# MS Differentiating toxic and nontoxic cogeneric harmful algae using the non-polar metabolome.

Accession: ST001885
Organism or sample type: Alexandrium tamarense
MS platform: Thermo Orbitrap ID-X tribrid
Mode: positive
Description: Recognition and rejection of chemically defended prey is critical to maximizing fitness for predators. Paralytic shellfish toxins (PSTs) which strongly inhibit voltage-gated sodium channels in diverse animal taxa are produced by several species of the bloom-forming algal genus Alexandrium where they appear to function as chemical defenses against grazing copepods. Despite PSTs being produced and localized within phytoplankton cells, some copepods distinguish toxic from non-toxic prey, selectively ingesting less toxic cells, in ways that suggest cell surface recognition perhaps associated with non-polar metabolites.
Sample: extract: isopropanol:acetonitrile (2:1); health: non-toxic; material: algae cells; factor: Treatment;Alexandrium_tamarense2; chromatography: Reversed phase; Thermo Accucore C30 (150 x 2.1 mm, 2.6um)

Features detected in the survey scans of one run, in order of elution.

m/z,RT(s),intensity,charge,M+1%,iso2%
760.557,243,7.6e5,1,62,-
590.478,243,7.1e5,-,-,-
852.635,244,1.4e6,1,62,22
654.567,244,2.1e6,1,45,9
817.510,245,1.8e6,1,50,19
752.604,245,1.6e6,1,48,-
840.587,245,1.1e6,1,55,-
1194.818,245,8.2e5,1,88,33
604.494,245,2.1e6,1,46,-
1641.130,245,1.2e6,1,94,52
924.693,245,1.0e6,1,68,24
702.567,245,9.2e5,1,41,-
1607.077,245,8.3e5,1,110,49
804.616,246,1.2e6,-,-,-
640.494,246,7.9e5,-,-,-
1624.104,246,7.7e5,1,76,62
674.536,247,3.9e6,1,56,9
648.520,247,1.5e6,1,41,31
609.509,247,1.5e6,1,44,-
173.448,247,6.7e5,-,-,-
1499.047,247,2.4e6,1,91,43
385.274,247,1.3e6,1,29,-
451.462,247,1.3e6,1,27,-
687.499,248,4.5e6,1,45,17
626.536,248,2.9e6,1,32,9
1395.971,248,1.7e6,1,91,41
359.258,248,1.4e6,1,34,-
696.614,248,7.0e5,1,50,-
1391.016,248,6.8e5,-,-,-
794.578,248,3.6e6,-,-,-
731.536,248,2.3e6,1,41,-
669.488,248,1.5e6,1,43,-
752.544,248,1.3e6,1,45,-
679.513,248,8.4e5,-,-,-
392.288,248,7.5e5,-,-,-
780.562,249,2.0e6,1,48,17
588.499,249,1.5e6,1,46,-
371.316,249,1.3e6,-,-,-
725.454,249,9.9e5,1,45,-
692.525,249,8.3e5,1,53,-
570.488,249,7.1e5,-,-,-
652.551,249,6.4e5,-,-,-
799.533,249,6.9e5,-,-,-
1482.064,249,6.5e5,1,128,85
778.547,250,1.3e6,1,39,-
891.563,250,6.5e5,1,62,-
764.625,251,1.3e6,1,53,9
790.538,251,1.2e6,1,65,-
800.528,251,8.9e5,1,49,-
826.619,251,8.6e5,1,47,-
715.591,251,7.0e5,-,-,-
930.645,251,2.9e6,1,53,20
1000.724,251,2.1e6,1,73,25
425.447,252,3.1e6,1,35,4
958.677,252,2.2e6,1,60,28
1014.739,252,1.4e6,1,66,21
512.551,252,1.4e6,1,30,-
526.567,252,7.9e5,1,42,-
653.475,252,7.5e5,1,54,-
820.594,252,6.2e5,1,44,-
628.494,253,3.2e6,1,41,-
602.478,253,2.2e6,1,36,-
766.583,253,1.3e6,1,45,-
780.596,253,7.0e5,1,48,22
633.449,253,5.9e5,1,40,-
635.465,254,3.2e6,1,42,12
658.541,254,2.1e6,1,48,-
764.544,254,1.6e6,1,51,11
700.551,254,8.6e5,1,49,-
560.467,254,7.1e5,1,56,-
576.499,254,1.8e6,1,42,-
613.483,254,1.0e6,1,46,-
558.488,254,7.3e5,1,42,-
679.492,254,6.4e5,-,-,-
636.520,255,1.3e6,1,44,-
1297.956,255,9.6e5,1,97,46
802.619,255,2.5e6,1,60,18
632.525,255,1.4e6,-,-,-
790.640,255,7.8e5,1,53,-
609.449,256,3.8e6,1,37,8
645.488,256,2.9e6,1,36,9
714.588,256,2.0e6,-,-,-
784.630,256,2.0e6,1,45,-
1271.940,256,1.6e6,1,94,41
587.467,256,1.5e6,-,-,-
625.551,256,1.1e6,1,39,-
708.540,256,9.7e5,-,-,-
569.456,256,8.8e5,1,36,-
638.608,256,7.2e5,1,34,-
775.533,256,5.0e6,1,51,-
701.454,256,1.7e6,1,50,11
1343.016,256,8.8e5,1,127,55
173.449,256,7.0e5,-,-,-
1438.025,256,6.0e5,1,75,61
1347.971,257,3.2e6,1,100,55
335.258,257,3.1e6,1,27,-
798.609,257,9.6e5,1,58,-
707.536,258,2.1e6,-,-,-
827.599,258,8.5e5,1,68,-
778.560,258,6.5e5,1,37,-
688.490,258,6.5e5,-,-,-
750.603,258,6.3e5,1,49,32
690.507,258,2.6e6,1,38,11
924.692,258,8.0e5,1,72,21
946.677,258,7.0e5,1,44,-
768.635,259,2.1e6,1,51,16
810.573,259,1.9e6,1,59,17
1214.823,259,8.4e5,1,80,40
1352.041,259,8.3e5,1,108,36
975.638,259,7.4e5,1,94,24
651.567,259,2.2e6,1,41,-
668.619,259,7.0e5,-,-,-
602.514,260,8.6e5,1,36,-
436.342,260,1.1e6,1,35,-
694.505,260,9.8e5,-,-,-
588.466,261,1.5e6,1,33,-
478.389,261,1.1e6,1,41,-
633.524,261,6.1e5,1,34,-
675.571,261,7.1e5,1,44,-
828.635,262,2.3e6,-,-,-
562.483,262,1.2e6,1,38,-
1402.056,262,8.4e5,1,94,58
1448.003,262,3.3e6,1,117,60
718.541,262,1.1e6,1,47,-
708.520,262,7.8e5,-,-,-
604.530,262,6.9e5,-,-,-
935.553,262,6.6e5,1,63,-
757.552,263,4.4e6,1,53,-
894.682,263,4.0e6,1,58,17
695.504,263,2.3e6,1,62,-
1443.048,263,2.3e6,1,102,81
677.583,263,1.5e6,1,45,-
800.619,263,1.1e6,1,55,-
762.573,263,8.5e5,1,55,-
786.604,263,7.8e5,1,38,-
744.556,263,7.5e5,-,-,-
772.571,263,6.1e5,-,-,-
706.541,264,4.3e6,1,53,-
715.566,264,1.4e6,1,34,-
579.510,264,8.3e5,-,-,-
828.577,264,8.3e5,1,64,-
774.548,264,6.8e5,-,-,-
751.470,264,2.6e6,1,43,-
814.635,264,1.3e6,1,55,-
642.509,264,1.2e6,1,42,-
534.452,264,1.0e6,1,46,-
545.456,265,2.6e6,1,33,-
608.525,265,1.9e6,1,47,-
1016.755,265,1.7e6,1,57,25
509.504,265,1.4e6,-,-,-
592.650,265,1.3e6,1,40,-
173.448,265,1.3e6,-,-,-
674.536,265,1.2e6,1,53,-
678.623,265,8.1e5,-,-,-
745.558,265,7.7e5,-,-,-
563.467,265,3.8e6,1,33,7
1002.739,265,2.6e6,1,66,29
1297.956,265,1.9e6,1,105,49
1303.021,265,1.4e6,1,122,50
614.481,265,1.3e6,-,-,-
960.692,265,1.3e6,1,67,-
762.680,265,8.7e5,-,-,-
574.510,265,7.7e5,-,-,-
965.600,265,6.2e5,-,-,-
1325.003,266,1.7e6,1,82,43
635.572,266,1.1e6,1,51,-
691.635,266,6.6e5,1,32,-
677.619,266,1.4e6,-,-,-
594.509,266,9.7e5,-,-,-
335.258,266,6.8e5,-,-,-
569.435,266,6.4e5,1,42,-
1072.699,267,8.5e5,1,66,-
554.493,267,5.9e5,-,-,-
1147.909,267,2.8e6,1,93,48
1180.022,267,1.5e6,1,67,39
761.677,267,1.5e6,-,-,-
710.593,267,6.1e5,1,44,-
627.507,267,6.1e5,1,42,-
766.560,268,3.1e6,1,52,12
605.525,268,1.6e6,-,-,-
1174.956,268,1.3e6,1,69,40
733.645,268,1.2e6,1,66,-
562.483,268,1.1e6,-,-,-
626.536,268,1.0e6,1,41,-
1171.909,268,6.9e5,1,101,-
577.519,268,6.8e5,1,30,-
825.549,269,3.4e6,1,63,13
801.607,269,2.4e6,1,31,-
289.216,269,1.7e6,1,20,-
771.573,269,1.3e6,1,39,-
1098.715,269,1.1e6,1,58,-
603.535,269,9.6e5,1,40,32
775.549,269,7.9e5,1,57,-
601.423,269,6.0e5,1,50,-
606.509,269,2.3e6,1,42,-
662.536,269,8.3e5,-,-,-
685.480,269,7.5e5,1,63,-
846.609,270,2.2e6,1,55,-
611.465,270,1.0e6,1,44,-
1197.924,270,1.0e6,1,98,38
922.677,270,9.7e5,1,68,-
597.449,270,8.9e5,1,38,-
896.640,270,8.5e5,1,54,-
851.564,270,8.2e5,1,56,-
797.531,270,8.1e5,1,63,-
639.498,270,7.2e5,1,50,-
694.541,270,1.5e6,1,39,-
592.494,270,1.3e6,1,37,-
1224.971,270,1.2e6,1,74,29
1273.956,270,6.4e5,1,104,-
668.525,271,1.9e6,1,52,15
640.530,271,1.4e6,1,54,-
369.352,271,1.1e6,-,-,-
687.496,271,7.0e5,1,64,-
1221.924,271,2.8e6,1,87,59
651.439,271,2.6e6,1,42,-
1242.984,271,1.7e6,1,79,-
850.617,272,3.4e6,1,40,-
725.518,272,7.7e5,-,-,-
606.529,272,7.5e5,-,-,-
780.578,272,7.5e5,1,75,-
750.586,272,2.6e6,1,43,15
569.456,272,1.4e6,1,35,-
587.467,272,1.4e6,1,35,-
173.449,272,1.0e6,-,-,-
632.544,272,9.7e5,-,-,-
313.274,272,9.6e5,-,-,-
720.562,273,4.7e6,1,40,11
311.237,273,1.0e6,-,-,-
1363.060,274,1.1e6,1,86,51
424.451,274,1.3e6,1,33,-
972.692,274,1.2e6,1,62,-
848.588,274,9.3e5,1,57,-
674.516,274,7.8e5,1,54,-
660.547,275,1.2e6,-,-,-
921.574,275,1.1e6,1,54,-
756.598,275,1.7e6,1,46,67
618.509,275,6.5e5,-,-,-
703.452,275,6.0e5,1,44,-
339.289,276,7.9e5,1,26,-
706.541,276,6.3e5,1,55,-
610.184,276,3.1e6,1,36,32
774.609,276,1.1e6,1,64,13
754.619,277,4.8e6,1,44,14
1129.685,277,3.8e6,1,64,26
830.593,277,8.9e5,1,67,-
780.635,277,7.8e5,1,59,-
661.480,278,2.0e6,1,49,-
684.556,278,1.6e6,1,46,-
784.588,279,1.2e6,1,63,17
761.512,279,8.6e5,1,48,18
806.614,280,1.9e6,1,55,16
762.624,280,1.6e6,1,53,12
637.480,280,1.3e6,1,38,11
478.389,280,1.2e6,1,37,-
660.556,280,8.9e5,1,45,-
704.523,280,6.8e5,1,38,-
759.567,280,6.3e5,1,45,-
1018.771,280,6.1e5,1,77,29
1004.755,281,1.1e6,1,70,28
958.677,281,1.5e6,1,79,25
934.677,281,1.1e6,1,52,-
986.708,281,1.0e6,1,64,24
1042.771,281,7.7e5,1,97,31
962.708,281,7.1e5,1,68,19
550.629,282,3.0e6,1,43,8
1028.755,282,1.7e6,1,61,27
707.703,282,1.3e6,1,42,13
649.588,282,7.3e5,1,53,-
586.519,282,4.6e6,1,42,9
626.512,282,2.3e6,1,48,8
691.635,282,6.3e5,1,42,-
1054.653,283,4.8e6,1,75,26
1047.877,283,4.2e6,1,72,26
949.605,283,9.2e5,1,66,23
1138.956,283,6.8e5,-,-,-
535.433,283,4.8e6,1,35,6
541.586,283,2.6e6,-,-,-
749.677,283,1.4e6,1,55,17
530.478,283,1.3e6,1,34,-
495.441,283,6.2e5,1,47,-
602.481,285,7.2e5,1,34,-
987.904,285,6.7e5,1,66,24
780.575,285,2.1e6,1,39,9
775.692,285,1.5e6,1,42,13
556.605,285,8.8e5,-,-,-
475.460,286,1.3e6,1,31,-
1123.909,286,9.9e5,1,74,35
1156.839,286,6.2e5,1,79,33
993.053,286,7.2e5,1,69,-
498.536,287,3.2e6,1,30,6
1117.985,287,2.4e6,1,74,36
526.567,287,1.2e6,1,33,-
497.515,287,1.0e6,1,42,-
1063.935,287,8.6e5,1,60,20
777.549,287,7.4e5,1,47,-
772.594,287,2.7e6,1,47,13
688.551,287,2.5e6,1,51,15
634.541,287,2.2e6,1,42,-
1041.954,287,2.0e6,1,72,24
843.755,287,1.8e6,1,62,-
1199.940,287,1.7e6,1,88,38
571.472,287,1.3e6,1,42,-
709.552,287,7.3e5,1,50,-
716.583,287,6.7e5,1,56,-
806.591,288,4.3e6,1,48,10
589.483,288,2.6e6,1,37,8
1275.972,288,1.8e6,1,83,43
665.514,288,1.8e6,1,54,14
337.274,288,8.2e5,1,33,-
1352.003,288,6.5e5,1,117,41
313.274,288,6.2e5,-,-,-
618.509,288,1.0e6,1,36,-
693.507,288,8.0e5,1,45,12
703.470,288,7.1e5,1,49,-
567.601,288,6.3e5,-,-,-
580.614,289,1.5e6,1,40,-
635.544,289,7.2e5,1,40,-
1301.987,289,6.2e5,1,104,53
1225.956,290,1.3e6,1,92,43
1268.956,290,1.3e6,1,92,49
566.598,290,2.3e6,1,46,-
1344.987,290,1.2e6,1,105,49
840.587,290,8.6e5,1,54,17
660.556,291,2.9e6,1,48,12
1141.940,291,1.9e6,1,67,28
615.498,291,1.6e6,1,54,-
597.488,291,9.2e5,1,49,-
792.606,291,6.3e5,1,58,-
1370.958,291,3.9e6,1,93,46
747.662,291,3.6e6,1,45,11
1251.972,291,1.7e6,1,104,67
707.491,291,1.5e6,-,-,-
722.527,291,8.3e5,1,43,-
721.507,291,7.6e5,1,46,-
791.549,291,6.7e5,1,47,-
173.448,291,6.5e5,-,-,-
1398.989,291,6.5e5,1,73,49
1102.849,291,6.3e5,1,73,36
736.543,292,4.3e6,1,49,11
1294.971,292,3.2e6,1,90,45
685.436,292,1.7e6,1,41,24
1299.927,292,1.2e6,1,86,49
702.567,292,9.9e5,1,45,-
813.585,293,1.1e6,1,56,13
934.677,293,7.9e5,1,78,25
763.527,294,1.5e6,1,65,-
786.603,294,1.4e6,1,65,18
732.556,296,2.3e6,1,47,17
630.546,296,1.5e6,-,-,-
1030.771,296,1.3e6,1,67,28
565.423,296,1.1e6,1,37,8
988.724,296,1.0e6,1,59,20
1044.786,296,8.7e5,1,71,34
960.692,296,1.2e6,1,67,-
561.471,296,8.9e5,-,-,-
1054.771,297,1.2e6,-,-,-
588.520,297,7.8e5,1,29,-
1068.786,297,8.2e5,1,83,31
778.559,297,7.6e5,1,45,-
870.682,298,4.9e6,1,58,18
587.465,298,3.6e6,1,36,7
644.525,298,1.4e6,1,40,8
984.692,298,1.3e6,1,70,24
1012.724,298,8.9e5,1,65,24
780.575,298,8.4e5,1,47,9
492.405,298,7.9e5,-,-,-
694.541,298,6.1e5,1,32,-
1055.774,298,9.5e5,1,34,8
1151.940,298,8.4e5,1,83,34
547.472,298,7.5e5,1,33,-
416.373,298,6.3e5,-,-,-
804.575,299,1.2e6,1,59,-
670.541,299,6.8e5,1,38,-
479.494,299,2.4e6,1,36,-
806.591,300,4.8e6,1,51,12
566.598,300,1.3e6,1,40,8
747.661,300,1.2e6,1,53,13
786.646,300,9.4e5,1,39,11
770.651,301,4.3e6,1,56,14
687.496,301,3.6e6,1,49,14
436.342,301,1.5e6,-,-,-
580.614,301,8.0e5,1,42,10
811.546,301,5.9e5,1,50,-
661.480,301,3.3e6,1,49,9
789.564,301,6.2e5,1,41,-
710.572,302,2.7e6,1,47,10
944.719,303,7.7e5,1,55,22
684.556,304,2.4e6,1,44,10
733.560,304,9.8e5,1,25,-
631.549,304,9.0e5,-,-,-
287.201,304,1.7e6,1,22,-
588.499,305,4.1e6,1,38,9
560.467,305,2.6e6,1,36,-
692.619,305,2.2e6,1,43,13
615.498,305,1.7e6,-,-,-
706.635,305,1.5e6,1,44,12
650.572,305,1.1e6,1,49,9
622.541,305,1.1e6,1,48,-
313.274,305,9.6e5,1,20,-
